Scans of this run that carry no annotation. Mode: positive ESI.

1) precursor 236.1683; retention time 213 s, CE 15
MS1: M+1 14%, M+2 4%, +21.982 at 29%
(210.1060 | 45) (179.2151 | 40) (179.1160 | 46) (144.9780 | 39)
(120.1304 | 42) (96.9784 | 38) (89.0419 | 47) (87.0638 | 100)
(84.8770 | 36) (68.9655 | 69)

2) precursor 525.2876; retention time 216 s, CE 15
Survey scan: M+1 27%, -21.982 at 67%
(525.2877 | 100)

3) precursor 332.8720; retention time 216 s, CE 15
(274.8982 | 73) (273.8721 | 69) (258.9005 | 76) (232.8375 | 100)
(178.0494 | 77) (172.9050 | 76) (159.0632 | 77) (155.0036 | 92)
(150.9139 | 84) (123.1197 | 71)

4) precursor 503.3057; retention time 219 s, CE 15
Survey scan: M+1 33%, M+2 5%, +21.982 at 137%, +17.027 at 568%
(487.1216 | 68) (448.2169 | 57) (438.7823 | 51) (324.8338 | 100)
(298.8548 | 48) (295.1958 | 67) (291.9983 | 48) (138.0702 | 74)
(138.0651 | 77) (137.0845 | 54)

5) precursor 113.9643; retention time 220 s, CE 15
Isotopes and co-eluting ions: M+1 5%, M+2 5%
(59.0718 | 100) (53.4791 | 72)

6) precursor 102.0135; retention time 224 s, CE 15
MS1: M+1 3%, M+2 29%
(61.2346 | 100)

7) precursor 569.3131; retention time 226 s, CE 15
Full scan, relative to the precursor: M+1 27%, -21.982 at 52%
(569.3137 | 100) (568.3691 | 1)

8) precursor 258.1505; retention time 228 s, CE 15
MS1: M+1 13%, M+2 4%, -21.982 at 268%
(258.1468 | 9) (216.9414 | 13) (200.9238 | 8) (198.9308 | 100)
(182.9827 | 8) (181.0509 | 9) (180.9192 | 26) (120.9560 | 7)
(118.9221 | 29) (93.0349 | 12)

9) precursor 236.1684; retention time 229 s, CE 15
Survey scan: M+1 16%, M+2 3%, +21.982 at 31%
(189.2259 | 44) (165.0533 | 41) (136.9314 | 63) (132.9061 | 70)
(125.0538 | 100) (122.0737 | 58) (120.9529 | 53) (88.0617 | 44)
(87.0629 | 80) (56.0062 | 42)

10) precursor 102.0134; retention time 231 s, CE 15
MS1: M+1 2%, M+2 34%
(86.8967 | 47) (78.1401 | 100) (77.4419 | 59) (64.5285 | 69)

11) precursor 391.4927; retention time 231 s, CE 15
(377.6935 | 41) (284.6838 | 44) (216.1281 | 44) (203.1110 | 68)
(202.1089 | 49) (185.0874 | 63) (164.9337 | 58) (159.0671 | 68)
(149.0231 | 100) (145.0503 | 49)

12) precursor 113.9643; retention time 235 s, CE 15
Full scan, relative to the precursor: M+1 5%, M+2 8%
(96.0684 | 45) (93.9287 | 100) (75.9347 | 71) (63.9286 | 39)

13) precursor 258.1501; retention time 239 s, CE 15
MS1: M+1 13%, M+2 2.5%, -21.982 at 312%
(220.8804 | 20) (216.9418 | 22) (202.1068 | 18) (200.9283 | 17)
(200.9185 | 16) (198.9318 | 100) (180.9206 | 55) (148.9097 | 23)
(142.0274 | 18) (118.9203 | 25)

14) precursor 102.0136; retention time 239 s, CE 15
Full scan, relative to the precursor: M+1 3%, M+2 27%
(50.0135 | 100)

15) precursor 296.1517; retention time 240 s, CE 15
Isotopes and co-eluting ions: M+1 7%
(279.0468 | 36) (251.0961 | 40) (220.8789 | 44) (198.9294 | 54)
(195.0652 | 35) (158.9282 | 38) (140.9204 | 37) (140.9151 | 100)
(119.1015 | 42) (104.9594 | 45)

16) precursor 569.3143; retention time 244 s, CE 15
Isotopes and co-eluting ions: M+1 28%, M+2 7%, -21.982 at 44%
(569.3152 | 100) (551.2999 | 28) (527.2430 | 26) (499.3882 | 33)
(408.7489 | 22) (402.2089 | 26) (388.7993 | 21) (376.3018 | 27)
(290.8630 | 24) (111.0449 | 38)

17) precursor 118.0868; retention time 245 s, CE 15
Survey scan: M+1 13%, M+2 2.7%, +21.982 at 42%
(115.0580 | 100)

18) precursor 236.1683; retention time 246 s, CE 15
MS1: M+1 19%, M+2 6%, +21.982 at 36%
(216.8922 | 66) (203.0897 | 84) (196.9572 | 54) (189.9640 | 66)
(173.0381 | 60) (169.1630 | 100) (105.9289 | 65) (87.0627 | 96)
(58.0182 | 76) (57.9034 | 89)

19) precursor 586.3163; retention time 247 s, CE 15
(566.7935 | 51) (562.6217 | 59) (508.1492 | 54) (468.0473 | 60)
(435.8365 | 85) (412.7678 | 55) (376.3229 | 63) (284.8486 | 97)
(235.1084 | 57) (87.0991 | 100)

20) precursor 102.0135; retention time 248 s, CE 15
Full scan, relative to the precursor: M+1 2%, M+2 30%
(79.1514 | 100) (55.1818 | 80)

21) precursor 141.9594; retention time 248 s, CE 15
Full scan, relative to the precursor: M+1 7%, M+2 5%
(130.0660 | 42) (128.0481 | 39) (104.0085 | 91) (103.9539 | 27)
(102.0125 | 100) (85.0293 | 51) (62.9812 | 36)

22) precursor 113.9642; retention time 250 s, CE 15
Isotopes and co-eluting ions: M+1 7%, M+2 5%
(111.0553 | 31) (109.8466 | 33) (107.1451 | 61) (106.0625 | 31)
(102.0210 | 43) (96.9055 | 36) (88.1024 | 54) (76.9487 | 100)
(57.9267 | 43) (52.9564 | 48)

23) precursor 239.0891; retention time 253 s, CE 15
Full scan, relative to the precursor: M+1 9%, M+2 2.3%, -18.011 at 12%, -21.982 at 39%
(225.1460 | 67) (192.8874 | 77) (180.9978 | 84) (180.9861 | 89)
(178.9098 | 79) (165.0685 | 74) (164.9292 | 60) (138.9637 | 68)
(134.8919 | 63) (123.9244 | 100)

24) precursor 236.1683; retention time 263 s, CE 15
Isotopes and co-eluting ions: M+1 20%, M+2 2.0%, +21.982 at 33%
(179.1958 | 66) (177.9237 | 100) (175.0468 | 67) (156.8914 | 90)
(156.8021 | 86) (148.0859 | 69) (114.0261 | 70) (90.9614 | 60)
(88.0919 | 90) (71.9554 | 69)

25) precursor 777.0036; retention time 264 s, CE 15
(777.0010 | 100) (773.7885 | 18) (773.3838 | 18) (773.1756 | 14)
(725.3573 | 14) (710.6753 | 16) (641.3511 | 18) (541.8981 | 15)
(539.2993 | 13) (130.0729 | 15)

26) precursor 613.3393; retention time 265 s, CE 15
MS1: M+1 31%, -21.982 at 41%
(613.3391 | 100)

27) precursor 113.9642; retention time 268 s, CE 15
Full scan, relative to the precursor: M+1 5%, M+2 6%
(95.2507 | 21) (89.5775 | 38) (89.5287 | 100)

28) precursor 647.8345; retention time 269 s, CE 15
(647.8263 | 100) (645.0010 | 54) (638.2469 | 40) (626.3126 | 64)
(591.6332 | 50) (536.9676 | 54) (503.0032 | 56) (358.8341 | 48)
(185.0868 | 41) (167.2158 | 45)

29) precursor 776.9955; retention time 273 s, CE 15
(776.9897 | 64) (774.3392 | 59) (767.9262 | 55) (752.8705 | 71)
(730.7181 | 77) (724.3329 | 100) (715.4007 | 81) (558.9613 | 53)
(500.5726 | 83) (277.1297 | 60)

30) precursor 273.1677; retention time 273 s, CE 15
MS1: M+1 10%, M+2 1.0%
(273.1681 | 100) (257.1688 | 6) (257.1512 | 4) (216.9417 | 4)
(181.0628 | 5) (177.9711 | 5) (149.9996 | 9) (136.9344 | 4)
(136.9302 | 4) (115.0558 | 6)

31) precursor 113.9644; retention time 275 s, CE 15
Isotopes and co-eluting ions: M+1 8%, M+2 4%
(108.9354 | 72) (93.9827 | 65) (93.9487 | 37) (90.8928 | 54)
(82.9228 | 100) (80.0876 | 62) (63.0320 | 82) (54.0640 | 38)
(52.0302 | 37) (51.9372 | 78)

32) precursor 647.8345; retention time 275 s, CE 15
(647.8352 | 63) (619.4390 | 31) (604.9767 | 100) (602.1379 | 46)
(493.5944 | 36) (440.8887 | 33) (423.7491 | 28) (384.2270 | 27)
(210.1813 | 25) (86.0985 | 33)

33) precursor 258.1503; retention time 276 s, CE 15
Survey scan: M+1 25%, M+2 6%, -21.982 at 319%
(239.0731 | 13) (227.8074 | 11) (225.1149 | 11) (198.9324 | 100)
(171.8687 | 13) (157.1032 | 13) (136.9318 | 16) (114.9110 | 16)
(102.0474 | 13) (77.0389 | 12)

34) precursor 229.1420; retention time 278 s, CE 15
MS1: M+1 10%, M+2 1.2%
(229.1423 | 100) (226.1610 | 1) (184.1925 | 1) (153.1191 | 2)
(153.0660 | 1) (148.9116 | 2) (132.9057 | 3) (130.9002 | 3)
(64.9264 | 1) (58.0016 | 1)

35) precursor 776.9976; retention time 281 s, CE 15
(776.9951 | 50) (736.3907 | 53) (733.0099 | 100) (732.3696 | 64)
(727.3927 | 48) (712.1462 | 78) (626.9980 | 48) (549.5667 | 53)
(464.7480 | 77) (263.2386 | 55)

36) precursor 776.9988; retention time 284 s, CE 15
(776.9971 | 100) (773.1820 | 33) (763.0302 | 33) (734.3599 | 26)
(725.7816 | 25) (694.7552 | 26) (637.3421 | 29) (467.5562 | 35)
(390.2534 | 26) (119.0506 | 27)

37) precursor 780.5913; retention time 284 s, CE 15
(780.5834 | 82) (776.9902 | 100) (765.9252 | 53) (763.7931 | 67)
(741.3795 | 57) (579.2557 | 61) (468.5691 | 77) (428.8046 | 55)
(184.0778 | 50) (178.0587 | 48)

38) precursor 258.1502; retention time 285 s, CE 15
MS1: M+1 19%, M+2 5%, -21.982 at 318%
(223.0621 | 46) (200.9196 | 38) (198.9319 | 87) (194.9075 | 46)
(182.9102 | 38) (180.9206 | 95) (179.9322 | 46) (156.0439 | 57)
(136.9328 | 100) (134.0478 | 46)

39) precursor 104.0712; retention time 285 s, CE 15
(89.5571 | 100)

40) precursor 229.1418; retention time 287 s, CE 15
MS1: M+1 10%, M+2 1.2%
(229.1421 | 100) (227.1497 | 1) (197.0616 | 1) (193.0792 | 1)
(160.1157 | 2) (156.1457 | 1) (150.9143 | 1) (148.9105 | 2)
(144.0873 | 2) (132.9057 | 2)

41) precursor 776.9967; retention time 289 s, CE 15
(777.0054 | 100) (776.9912 | 52) (774.0821 | 34) (773.9930 | 33)
(773.5873 | 41) (770.1826 | 37) (769.1516 | 34) (755.9767 | 48)
(715.0916 | 43) (671.0820 | 36)

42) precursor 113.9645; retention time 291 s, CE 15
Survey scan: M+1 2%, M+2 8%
(112.0255 | 34) (108.9827 | 46) (106.9674 | 67) (105.1286 | 83)
(99.1060 | 79) (96.8647 | 22) (95.1046 | 28) (92.0180 | 26)
(56.0690 | 100) (51.0714 | 61)

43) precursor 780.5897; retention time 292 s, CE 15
(780.5873 | 100) (776.9749 | 20) (773.9897 | 35) (773.5871 | 26)
(732.9811 | 30) (705.3123 | 23) (652.0087 | 23) (488.2333 | 20)
(338.6830 | 25) (131.1231 | 23)

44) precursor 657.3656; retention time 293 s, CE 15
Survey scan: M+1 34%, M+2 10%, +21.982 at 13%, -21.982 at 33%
(657.3657 | 100) (654.1498 | 3) (637.3069 | 1) (627.6399 | 2)
(550.2129 | 1) (488.3499 | 2) (465.9513 | 1) (434.0157 | 2)
(278.0763 | 2) (232.2411 | 2)

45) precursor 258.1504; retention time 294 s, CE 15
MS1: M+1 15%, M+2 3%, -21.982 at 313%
(222.8762 | 15) (220.9260 | 12) (216.9447 | 15) (216.1086 | 17)
(198.9321 | 100) (180.9193 | 15) (156.9739 | 9) (146.9405 | 8)
(136.9202 | 17) (136.1634 | 13)

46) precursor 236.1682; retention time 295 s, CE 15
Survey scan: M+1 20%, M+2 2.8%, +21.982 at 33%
(226.7524 | 49) (216.9798 | 66) (194.9615 | 48) (171.1810 | 85)
(152.9024 | 100) (136.8932 | 46) (117.0747 | 49) (115.0922 | 43)
(104.0717 | 48) (71.8979 | 74)

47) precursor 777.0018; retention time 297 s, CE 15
(777.0030 | 100) (774.3738 | 28) (774.2029 | 41) (769.4123 | 41)
(754.3779 | 27) (753.1850 | 29) (742.8473 | 29) (708.7589 | 30)
(593.8160 | 33) (566.3881 | 25)

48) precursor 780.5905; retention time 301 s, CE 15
(780.5840 | 100) (757.0140 | 95) (724.8158 | 69) (709.4152 | 69)
(652.3378 | 58) (574.3754 | 68) (552.7413 | 70) (539.6479 | 66)
(472.3563 | 92) (129.1020 | 59)

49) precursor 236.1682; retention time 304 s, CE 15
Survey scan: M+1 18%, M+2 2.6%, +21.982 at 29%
(207.8432 | 54) (204.7954 | 66) (197.0033 | 100) (196.9641 | 51)
(195.9342 | 66) (172.1179 | 64) (155.0026 | 56) (152.9025 | 61)
(105.0698 | 52) (102.9268 | 62)

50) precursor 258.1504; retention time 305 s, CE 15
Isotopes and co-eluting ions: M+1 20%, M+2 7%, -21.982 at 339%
(228.1000 | 27) (216.1149 | 21) (200.9281 | 45) (199.9286 | 22)
(198.9329 | 100) (182.9162 | 33) (180.9176 | 42) (161.0975 | 20)
(136.9297 | 43) (118.9212 | 36)

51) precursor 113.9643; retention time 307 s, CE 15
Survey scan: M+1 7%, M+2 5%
(107.0597 | 69) (105.8623 | 63) (105.0595 | 71) (103.8681 | 100)
(96.8765 | 45) (82.0522 | 65) (79.0803 | 59) (60.8963 | 47)
(55.0701 | 54) (54.8927 | 45)

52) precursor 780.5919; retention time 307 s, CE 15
(780.5931 | 100) (777.6002 | 41) (777.4103 | 75) (773.5844 | 48)
(757.5911 | 56) (754.5129 | 45) (732.9769 | 43) (457.2687 | 43)
(305.2187 | 64) (84.0809 | 76)

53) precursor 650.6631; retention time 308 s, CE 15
(645.1689 | 100) (618.6514 | 71) (558.8447 | 94) (539.6417 | 61)
(528.5532 | 56) (516.2134 | 97) (460.2509 | 58) (459.2642 | 79)
(459.2484 | 86) (140.0670 | 64)

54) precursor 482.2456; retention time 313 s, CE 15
(478.7333 | 49) (452.4336 | 100) (378.8782 | 65) (342.8492 | 42)
(340.0444 | 64) (182.0628 | 48) (148.0865 | 52) (110.0705 | 68)
(104.0538 | 44) (84.0826 | 55)

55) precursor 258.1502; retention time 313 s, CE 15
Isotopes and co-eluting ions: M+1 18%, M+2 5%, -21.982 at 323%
(225.0017 | 38) (218.9452 | 50) (210.9890 | 34) (200.9256 | 32)
(198.9297 | 72) (180.9185 | 100) (178.9032 | 40) (174.1296 | 38)
(120.0572 | 32) (118.9199 | 41)

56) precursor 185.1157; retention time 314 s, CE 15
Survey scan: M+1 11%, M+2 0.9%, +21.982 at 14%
(172.1264 | 57) (167.8724 | 69) (158.0955 | 38) (145.8993 | 95)
(140.0485 | 53) (128.8978 | 100) (102.9574 | 90) (98.9883 | 76)
(98.9624 | 47) (97.9908 | 39)

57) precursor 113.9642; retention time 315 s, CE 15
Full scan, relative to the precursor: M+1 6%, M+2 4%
(103.0744 | 31) (102.8992 | 100) (99.9747 | 42) (98.0528 | 31)
(97.9734 | 31) (94.0949 | 30) (79.0566 | 35) (71.0827 | 38)
(59.0191 | 30) (58.0486 | 65)

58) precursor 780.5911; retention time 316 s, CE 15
(780.5872 | 100) (776.6899 | 24) (769.9912 | 22) (741.3730 | 19)
(657.1017 | 17) (652.0120 | 19) (541.7341 | 17) (395.4860 | 18)
(367.0187 | 18) (129.1027 | 34)

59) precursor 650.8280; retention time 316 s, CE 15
(607.4828 | 76) (602.8026 | 63) (601.5643 | 76) (590.5240 | 75)
(590.3290 | 76) (546.5987 | 79) (426.2985 | 66) (419.7057 | 63)
(224.1221 | 100) (133.0841 | 85)

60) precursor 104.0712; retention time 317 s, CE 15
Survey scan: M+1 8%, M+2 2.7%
(70.2359 | 100)

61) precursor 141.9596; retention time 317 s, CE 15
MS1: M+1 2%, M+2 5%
(139.9951 | 46) (102.0122 | 84) (98.9603 | 53) (84.9575 | 100)
(78.9341 | 54) (67.9463 | 35) (60.9872 | 84)

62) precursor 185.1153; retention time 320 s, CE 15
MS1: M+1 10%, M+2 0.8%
(179.0534 | 54) (170.1660 | 100) (145.9043 | 35) (144.8962 | 41)
(105.0291 | 41) (79.9893 | 48) (69.9898 | 53) (64.0691 | 41)
(57.9931 | 69) (52.9786 | 31)

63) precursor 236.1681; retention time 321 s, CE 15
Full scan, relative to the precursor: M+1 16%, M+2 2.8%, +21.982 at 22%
(208.1156 | 46) (201.1268 | 56) (194.9530 | 46) (168.8723 | 69)
(146.0745 | 49) (136.9321 | 52) (118.9218 | 60) (115.0961 | 90)
(88.0663 | 46) (87.0629 | 100)

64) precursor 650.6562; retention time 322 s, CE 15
(642.2843 | 100) (632.6419 | 37) (614.6199 | 55) (593.2103 | 35)
(458.7840 | 47) (344.1464 | 41) (290.6943 | 69) (279.1229 | 35)
(184.0732 | 67) (140.0985 | 37)

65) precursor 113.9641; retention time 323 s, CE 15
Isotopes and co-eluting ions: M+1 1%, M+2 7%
(111.9581 | 51) (108.0076 | 62) (90.9360 | 73) (78.9685 | 44)
(65.9423 | 89) (54.0770 | 58) (53.9085 | 44) (52.9115 | 60)
(50.0073 | 100)

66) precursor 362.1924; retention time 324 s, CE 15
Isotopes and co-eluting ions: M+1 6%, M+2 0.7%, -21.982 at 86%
(362.1909 | 100) (311.0802 | 25) (306.9223 | 18) (305.1325 | 29)
(301.8474 | 29) (268.9210 | 39) (259.3230 | 22) (244.8407 | 19)
(193.1203 | 23) (148.0066 | 30)

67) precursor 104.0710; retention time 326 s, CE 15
(59.1306 | 100)

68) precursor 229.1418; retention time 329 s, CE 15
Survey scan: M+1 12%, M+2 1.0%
(229.1406 | 100) (191.9400 | 9) (173.0859 | 9) (155.8992 | 9)
(150.9110 | 12) (148.9114 | 13) (148.9077 | 14) (148.0834 | 8)
(132.9055 | 25) (124.0849 | 11)

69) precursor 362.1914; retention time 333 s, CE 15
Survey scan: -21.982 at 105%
(362.1942 | 100) (346.2241 | 5) (321.1461 | 9) (304.9268 | 9)
(281.8254 | 9) (268.2680 | 5) (255.0096 | 9) (254.8701 | 6)
(249.0184 | 9) (181.1712 | 7)

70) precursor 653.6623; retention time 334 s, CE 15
(650.5593 | 100) (585.2720 | 46) (577.6566 | 65) (547.1686 | 38)
(519.8805 | 38) (239.8808 | 38) (190.9744 | 41) (136.0731 | 46)
(134.0468 | 56) (131.0500 | 35)

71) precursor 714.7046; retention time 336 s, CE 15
(714.6984 | 100) (711.5051 | 19) (709.3643 | 18) (708.7037 | 13)
(705.6322 | 13) (642.3223 | 12) (622.7270 | 15) (533.9245 | 12)
(368.4231 | 13) (342.0500 | 16)

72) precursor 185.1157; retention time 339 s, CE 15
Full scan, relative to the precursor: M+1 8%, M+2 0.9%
(161.1140 | 69) (157.0837 | 58) (156.0552 | 44) (142.0754 | 25)
(132.0792 | 100) (123.9389 | 31) (101.9590 | 85) (98.9688 | 36)
(97.9709 | 45) (84.9599 | 74)

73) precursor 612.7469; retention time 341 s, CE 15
(612.7481 | 100) (528.3260 | 21) (487.6651 | 26) (469.2158 | 27)
(458.7516 | 23) (368.1479 | 29) (235.1516 | 28) (159.0672 | 21)
(152.0695 | 31) (110.0747 | 28)

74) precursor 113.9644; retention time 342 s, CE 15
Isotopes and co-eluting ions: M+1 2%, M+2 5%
(98.0490 | 50) (83.9259 | 39) (51.3309 | 100)

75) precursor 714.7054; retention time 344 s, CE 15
(714.7017 | 100) (708.0588 | 15) (704.8434 | 15) (696.1826 | 15)
(619.3127 | 17) (614.4787 | 18) (422.4396 | 17) (209.7828 | 23)
(155.0023 | 22) (86.0976 | 18)

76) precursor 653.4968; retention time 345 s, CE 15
(653.5009 | 48) (648.3040 | 36) (642.3298 | 44) (641.6708 | 78)
(631.5604 | 33) (581.9678 | 100) (562.3102 | 37) (484.3065 | 37)
(369.1500 | 53) (129.1026 | 35)

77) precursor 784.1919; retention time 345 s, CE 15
(784.1984 | 100) (781.1871 | 29) (780.1898 | 31) (779.9963 | 61)
(776.3925 | 32) (767.9100 | 31) (763.1776 | 27) (757.9814 | 24)
(739.5349 | 26) (436.2282 | 26)

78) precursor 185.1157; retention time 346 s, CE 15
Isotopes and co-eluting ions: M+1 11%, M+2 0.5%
(156.0800 | 100) (128.8986 | 35) (128.0507 | 41) (118.9678 | 42)
(118.0636 | 45) (115.0552 | 36) (103.0545 | 48) (100.9600 | 82)
(84.9475 | 32)

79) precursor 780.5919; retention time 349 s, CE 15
(780.5911 | 100) (778.9832 | 5) (778.8974 | 13) (777.8040 | 10)
(776.9890 | 6) (773.5930 | 11) (753.7717 | 6) (727.3024 | 13)
(724.0494 | 6) (707.9694 | 6)

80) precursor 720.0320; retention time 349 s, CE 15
(720.0345 | 100) (717.1973 | 16) (699.3585 | 13) (668.4958 | 27)
(662.0427 | 10) (567.5690 | 15) (557.2629 | 12) (525.2869 | 12)
(201.1218 | 13) (129.1046 | 11)

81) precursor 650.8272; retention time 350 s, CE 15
(647.5004 | 50) (646.0948 | 61) (639.9100 | 100) (617.2192 | 50)
(609.3280 | 57) (606.9918 | 56) (579.5406 | 50) (550.6285 | 50)
(120.0830 | 52) (84.0816 | 81)

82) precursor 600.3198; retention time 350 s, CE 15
(596.5878 | 64) (577.7371 | 100) (516.3293 | 59) (408.8982 | 62)
(375.2000 | 63) (346.2077 | 65) (307.1391 | 57) (202.1091 | 75)
(145.0780 | 57) (86.0976 | 78)

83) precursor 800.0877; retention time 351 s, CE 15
(796.5493 | 100) (794.4005 | 60) (793.5872 | 62) (790.8596 | 94)
(785.1808 | 83) (783.2222 | 69) (766.0503 | 60) (765.6390 | 82)
(748.5126 | 70) (694.0250 | 58)

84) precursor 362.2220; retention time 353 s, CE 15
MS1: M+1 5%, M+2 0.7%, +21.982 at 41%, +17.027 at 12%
(362.2228 | 89) (324.2160 | 50) (321.1445 | 56) (300.8885 | 50)
(242.0738 | 50) (228.1233 | 53) (140.1399 | 100) (132.0415 | 51)
(106.0083 | 53) (89.0610 | 81)

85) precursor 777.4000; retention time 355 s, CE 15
(777.4099 | 79) (777.3931 | 100) (775.8094 | 30) (774.3802 | 30)
(773.1929 | 31) (770.6078 | 45) (770.0119 | 35) (757.0337 | 38)
(756.3660 | 32) (715.0366 | 30)

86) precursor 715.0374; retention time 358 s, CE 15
(715.0419 | 100) (708.8649 | 71) (703.3875 | 45) (681.8459 | 93)
(679.6911 | 46) (656.1050 | 55) (650.3047 | 46) (634.8292 | 59)
(629.3278 | 47) (401.1902 | 44)

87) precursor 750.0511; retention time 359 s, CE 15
(750.0610 | 23) (750.0432 | 100) (748.0375 | 13) (747.3782 | 8)
(735.7567 | 8) (636.3264 | 9) (213.0884 | 8) (201.1237 | 8)
(129.1037 | 8) (86.0969 | 13)

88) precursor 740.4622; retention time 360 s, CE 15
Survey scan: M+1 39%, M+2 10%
(732.8947 | 56) (729.0226 | 62) (725.3724 | 80) (719.6249 | 67)
(713.6509 | 100) (676.1582 | 68) (577.2522 | 71) (480.2474 | 62)
(402.2052 | 56) (70.0665 | 73)

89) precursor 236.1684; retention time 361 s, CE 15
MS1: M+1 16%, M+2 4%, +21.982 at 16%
(232.9418 | 52) (206.1635 | 56) (120.9301 | 78) (115.0936 | 76)
(105.0737 | 100) (89.0422 | 84) (87.0630 | 98) (86.0285 | 68)
(76.0900 | 67) (59.0313 | 86)

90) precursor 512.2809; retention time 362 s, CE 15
(499.1992 | 57) (471.2231 | 36) (437.2292 | 38) (417.1783 | 49)
(393.2089 | 56) (349.1794 | 100) (346.1590 | 54) (281.1899 | 44)
(219.1213 | 40) (102.0930 | 43)

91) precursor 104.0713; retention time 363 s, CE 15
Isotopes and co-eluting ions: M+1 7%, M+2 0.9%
(71.4292 | 36) (64.4178 | 100)

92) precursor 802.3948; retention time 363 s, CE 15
(802.3894 | 82) (799.3959 | 100) (796.4347 | 42) (793.2555 | 36)
(793.0399 | 69) (766.3833 | 44) (751.5862 | 42) (747.2300 | 37)
(713.3692 | 43) (682.2903 | 33)

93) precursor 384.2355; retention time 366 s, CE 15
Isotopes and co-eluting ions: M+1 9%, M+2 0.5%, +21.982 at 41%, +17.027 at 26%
(384.2301 | 75) (326.2485 | 100) (271.1550 | 77) (256.1383 | 70)
(254.1258 | 95) (231.9886 | 67) (228.1261 | 65) (219.0345 | 80)
(136.0526 | 68) (104.0517 | 98)

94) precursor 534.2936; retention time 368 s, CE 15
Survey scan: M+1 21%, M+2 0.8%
(437.2370 | 85) (436.2149 | 78) (394.2643 | 75) (393.2082 | 75)
(359.7665 | 63) (298.0869 | 94) (261.1320 | 100) (185.1651 | 63)
(182.1560 | 71) (167.0828 | 75)

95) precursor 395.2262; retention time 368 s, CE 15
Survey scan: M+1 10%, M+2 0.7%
(391.1694 | 100) (331.1318 | 54) (319.1970 | 70) (289.1770 | 54)
(261.8218 | 59) (257.1108 | 88) (203.1117 | 66) (130.0625 | 76)
(123.0903 | 56) (112.0509 | 61)

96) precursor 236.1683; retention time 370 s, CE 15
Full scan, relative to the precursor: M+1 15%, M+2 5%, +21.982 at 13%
(221.9690 | 32) (171.1185 | 30) (146.8783 | 51) (143.0888 | 49)
(130.0265 | 62) (117.0745 | 42) (115.0580 | 42) (104.0729 | 42)
(89.0422 | 35) (87.0630 | 100)

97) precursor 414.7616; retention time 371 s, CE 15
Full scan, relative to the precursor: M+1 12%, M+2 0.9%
(382.7758 | 70) (347.1616 | 80) (300.9443 | 73) (264.1806 | 69)
(219.0953 | 100) (202.1056 | 68) (194.9962 | 80) (133.0753 | 84)
(114.0569 | 100) (105.0683 | 97)

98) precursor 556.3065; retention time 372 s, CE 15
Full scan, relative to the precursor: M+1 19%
(548.7453 | 89) (451.1017 | 83) (450.2095 | 98) (408.9305 | 100)
(310.7684 | 81) (298.1010 | 93) (237.0722 | 77) (213.9079 | 83)
(198.1266 | 88) (156.0741 | 89)

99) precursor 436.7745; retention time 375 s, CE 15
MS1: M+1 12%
(418.3794 | 65) (379.1813 | 40) (248.0341 | 37) (230.2034 | 40)
(202.1078 | 42) (189.0779 | 39) (186.9139 | 100) (159.0814 | 39)
(133.0849 | 49) (86.0976 | 52)

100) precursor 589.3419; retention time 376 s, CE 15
(583.7183 | 60) (568.7921 | 100) (531.2572 | 72) (528.3526 | 67)
(474.2129 | 96) (466.2236 | 65) (362.1947 | 57) (327.1727 | 67)
(103.0410 | 83) (89.0600 | 60)

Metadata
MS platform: Waters SYNAPT G2-S
